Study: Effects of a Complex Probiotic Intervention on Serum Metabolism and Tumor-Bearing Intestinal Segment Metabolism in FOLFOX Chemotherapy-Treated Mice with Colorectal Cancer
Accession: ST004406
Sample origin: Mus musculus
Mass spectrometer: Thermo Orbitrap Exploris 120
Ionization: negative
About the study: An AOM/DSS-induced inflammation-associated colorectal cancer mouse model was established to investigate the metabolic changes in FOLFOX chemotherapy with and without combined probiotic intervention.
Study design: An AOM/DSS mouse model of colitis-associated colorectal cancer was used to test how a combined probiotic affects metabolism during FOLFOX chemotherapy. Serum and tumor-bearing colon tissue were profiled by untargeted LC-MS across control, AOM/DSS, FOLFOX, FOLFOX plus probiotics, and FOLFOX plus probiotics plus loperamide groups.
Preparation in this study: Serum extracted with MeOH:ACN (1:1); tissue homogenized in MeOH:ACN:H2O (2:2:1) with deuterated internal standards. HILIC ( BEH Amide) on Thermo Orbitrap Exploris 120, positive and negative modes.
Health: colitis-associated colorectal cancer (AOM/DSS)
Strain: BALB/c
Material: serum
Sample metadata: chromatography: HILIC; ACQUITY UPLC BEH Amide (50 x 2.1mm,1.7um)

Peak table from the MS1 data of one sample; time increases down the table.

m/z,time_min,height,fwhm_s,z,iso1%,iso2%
797.092,2.75,1.4e5,3,-,-,-
503.977,2.75,1.2e5,3,-,-,-
693.023,2.75,1.2e5,3,-,-,-
282.982,2.75,1.2e5,4,-,-,-
466.012,2.75,8.7e4,3,-,-,-
74.024,2.75,5.9e4,3,-,-,-
572.980,2.75,5.7e4,3,-,-,-
351.985,2.75,4.8e4,3,-,-,-
419.115,2.75,4.0e4,3,-,-,-
324.042,2.75,3.2e4,3,-,-,-
387.051,2.76,1.8e6,3,1,10,-
369.119,2.76,1.2e6,3,1,16,-
403.025,2.76,8.9e5,3,1,11,8
592.072,2.76,6.4e5,3,-,-,-
277.072,2.76,3.8e5,3,-,-,-
368.123,2.76,3.2e5,3,-,-,-
397.114,2.76,2.1e5,3,-,-,-
259.012,2.76,2.0e5,3,-,-,-
463.038,2.76,1.2e5,3,-,-,-
276.076,2.76,9.7e4,3,-,-,-
469.054,2.76,9.3e4,5,-,-,-
299.966,2.76,7.4e4,3,-,-,-
545.040,2.76,7.2e4,4,-,-,-
365.088,2.76,7.1e4,7,-,-,-
485.028,2.76,5.9e4,4,-,-,-
766.118,2.76,5.9e4,3,-,-,-
342.994,2.76,5.9e4,3,-,-,-
445.010,2.76,5.1e4,3,-,-,-
255.249,2.76,4.9e4,36,-,-,-
445.131,2.76,4.4e4,4,-,-,-
493.095,2.76,3.3e4,3,-,-,-
181.071,2.77,8.3e5,6,1,8,-
217.047,2.77,8.1e5,3,-,-,-
244.066,2.77,4.1e5,4,-,-,-
229.118,2.77,3.5e5,3,-,-,-
219.044,2.77,2.6e5,3,-,-,-
340.019,2.77,2.4e5,5,-,-,-
245.042,2.77,2.1e5,3,-,-,-
278.980,2.77,1.7e5,3,-,-,-
339.091,2.77,1.5e5,4,-,-,-
239.989,2.77,1.3e5,3,-,-,-
259.129,2.77,1.3e5,3,-,-,-
572.124,2.77,1.1e5,3,-,-,-
144.066,2.77,9.4e4,3,-,-,-
409.033,2.77,8.2e4,3,-,-,-
425.008,2.77,7.5e4,4,-,-,-
297.279,2.77,6.4e4,13,-,-,-
381.083,2.77,5.8e4,3,-,-,-
126.904,2.77,5.3e4,7,-,-,-
227.128,2.77,5.0e4,7,-,-,-
349.050,2.77,4.7e4,3,-,-,-
551.057,2.77,3.8e4,5,-,-,-
103.035,2.78,7.7e5,8,-,-,-
85.029,2.78,6.5e5,2,-,-,-
179.021,2.78,3.8e5,5,-,-,-
264.034,2.78,2.0e5,6,-,-,-
179.042,2.78,1.6e5,11,-,-,-
422.023,2.78,1.4e5,4,-,-,-
142.050,2.78,1.2e5,12,-,-,-
298.069,2.78,8.9e4,6,-,-,-
192.028,2.78,8.1e4,5,-,-,-
133.050,2.78,7.2e4,3,-,-,-
296.097,2.78,7.1e4,4,-,-,-
437.996,2.78,6.3e4,5,-,-,-
280.007,2.78,5.3e4,5,-,-,-
258.981,2.78,4.6e4,5,-,-,-
189.085,2.78,3.2e4,4,-,-,-
96.020,2.79,6.5e5,6,-,-,-
193.034,2.79,4.9e5,10,-,-,-
130.050,2.79,4.4e5,3,-,-,-
243.097,2.79,3.7e5,3,-,-,-
99.008,2.79,1.4e5,5,-,-,-
313.168,2.79,1.3e5,5,-,-,-
311.060,2.79,1.3e5,11,-,-,-
127.025,2.79,1.1e5,4,-,-,-
232.063,2.79,9.6e4,5,-,-,-
226.057,2.79,8.7e4,3,-,-,-
111.031,2.79,8.1e4,5,-,-,-
504.024,2.79,7.4e4,3,-,-,-
383.992,2.79,7.2e4,4,-,-,-
140.022,2.79,6.3e4,4,-,-,-
286.015,2.79,6.1e4,3,-,-,-
186.076,2.79,5.9e4,3,-,-,-
613.296,2.79,5.5e4,4,-,-,-
204.013,2.79,5.1e4,7,-,-,-
158.938,2.79,3.4e4,6,-,-,-
95.013,2.80,9.4e5,9,-,-,-
310.149,2.80,9.0e5,4,1,12,-
278.087,2.80,7.3e5,5,1,12,-
183.028,2.80,5.6e5,6,-,-,-
117.019,2.80,4.3e5,6,-,-,-
283.097,2.80,4.2e5,5,-,-,-
281.086,2.80,3.5e5,5,-,-,-
82.029,2.80,3.5e5,10,-,-,-
285.100,2.80,3.0e5,5,-,-,-
285.070,2.80,2.8e5,5,2,38,-
283.028,2.80,2.7e5,6,-,-,-
156.052,2.80,2.6e5,5,-,-,-
225.060,2.80,2.5e5,5,-,-,-
115.039,2.80,2.1e5,11,-,-,-
115.003,2.80,2.1e5,11,-,-,-
370.111,2.80,1.9e5,11,-,-,-
362.094,2.80,1.7e5,4,-,-,-
383.144,2.80,1.5e5,3,-,-,-
223.019,2.80,1.5e5,5,-,-,-
200.092,2.80,1.4e5,5,-,-,-
229.143,2.80,1.3e5,7,-,-,-
463.091,2.80,1.3e5,5,-,-,-
196.061,2.80,1.2e5,3,-,-,-
309.279,2.80,1.1e5,61,-,-,-
220.995,2.80,1.1e5,16,-,-,-
281.239,2.80,1.1e5,3,-,-,-
385.114,2.80,1.0e5,7,-,-,-
208.027,2.80,9.8e4,7,-,-,-
349.123,2.80,9.7e4,9,-,-,-
130.998,2.80,9.5e4,11,-,-,-
299.097,2.80,9.4e4,5,-,-,-
282.082,2.80,9.3e4,3,-,-,-
229.002,2.80,8.9e4,4,-,-,-
121.039,2.80,8.8e4,10,-,-,-
294.178,2.80,8.7e4,22,-,-,-
297.081,2.80,8.7e4,4,-,-,-
261.045,2.80,8.7e4,4,-,-,-
461.310,2.80,8.4e4,3,-,-,-
214.107,2.80,8.2e4,5,-,-,-
161.036,2.80,8.1e4,6,-,-,-
343.069,2.80,8.0e4,4,-,-,-
282.100,2.80,8.0e4,4,-,-,-
238.992,2.80,7.1e4,3,-,-,-
249.024,2.80,6.9e4,5,-,-,-
163.006,2.80,6.8e4,5,-,-,-
313.076,2.80,6.2e4,5,-,-,-
91.776,2.80,5.7e4,5,-,-,-
264.071,2.80,5.7e4,4,-,-,-
314.979,2.80,5.4e4,3,-,-,-
247.012,2.80,5.1e4,5,-,-,-
342.085,2.80,4.6e4,5,-,-,-
395.095,2.80,4.5e4,4,-,-,-
85.029,2.81,1.4e6,3,-,-,-
546.170,2.81,1.3e6,5,-,-,-
87.008,2.81,1.3e6,6,-,-,-
267.082,2.81,7.0e5,4,-,-,-
324.092,2.81,5.6e5,11,-,-,-
87.020,2.81,5.2e5,4,-,-,-
129.030,2.81,4.3e5,5,-,-,-
309.092,2.81,4.2e5,5,1,21,-
299.005,2.81,3.4e5,5,-,-,-
473.237,2.81,2.9e5,4,1,28,-
253.055,2.81,2.6e5,4,-,-,-
325.160,2.81,2.2e5,4,-,-,-
268.066,2.81,2.2e5,5,-,-,-
283.066,2.81,2.0e5,7,-,-,-
554.256,2.81,1.9e5,4,1,29,-
292.084,2.81,1.7e5,3,-,-,-
132.038,2.81,1.6e5,5,-,-,-
129.019,2.81,1.5e5,13,-,-,-
174.992,2.81,1.2e5,6,-,-,-
321.079,2.81,1.2e5,4,-,-,-
236.104,2.81,1.2e5,6,-,-,-
86.024,2.81,1.2e5,10,-,-,-
112.015,2.81,1.2e5,5,-,-,-
337.053,2.81,1.0e5,4,-,-,-
314.063,2.81,9.4e4,7,-,-,-
293.048,2.81,9.2e4,8,-,-,-
102.019,2.81,9.1e4,4,-,-,-
251.094,2.81,8.2e4,11,-,-,-
261.058,2.81,7.3e4,4,-,-,-
335.108,2.81,7.0e4,5,-,-,-
158.988,2.81,6.8e4,6,-,-,-
325.182,2.81,6.0e4,7,-,-,-
154.061,2.81,6.0e4,3,-,-,-
305.009,2.81,5.3e4,3,-,-,-
271.226,2.81,5.3e4,21,-,-,-
145.097,2.81,5.2e4,4,-,-,-
260.979,2.81,4.8e4,5,-,-,-
157.993,2.81,4.7e4,5,-,-,-
145.038,2.81,4.7e4,10,-,-,-
191.019,2.83,2.7e5,12,-,-,-
169.061,2.83,2.7e5,7,-,-,-
254.015,2.83,2.3e5,3,-,-,-
307.083,2.83,2.3e5,4,-,-,-
550.313,2.83,2.0e5,3,-,-,-
381.007,2.83,1.7e5,5,-,-,-
396.981,2.83,1.7e5,4,-,-,-
82.954,2.83,1.5e5,12,-,-,-
72.993,2.83,1.3e5,4,-,-,-
147.029,2.83,1.3e5,11,-,-,-
122.975,2.83,1.3e5,14,-,-,-
321.066,2.83,1.2e5,5,-,-,-
401.074,2.83,1.1e5,4,-,-,-
113.018,2.83,1.1e5,3,-,-,-
134.865,2.83,1.1e5,7,-,-,-
452.081,2.83,1.1e5,5,-,-,-
478.983,2.83,8.8e4,3,-,-,-
422.113,2.83,8.3e4,4,-,-,-
112.040,2.83,8.2e4,28,-,-,-
320.985,2.83,7.6e4,3,-,-,-
305.021,2.83,7.5e4,3,-,-,-
137.024,2.83,7.0e4,10,-,-,-
265.067,2.83,7.0e4,6,-,-,-
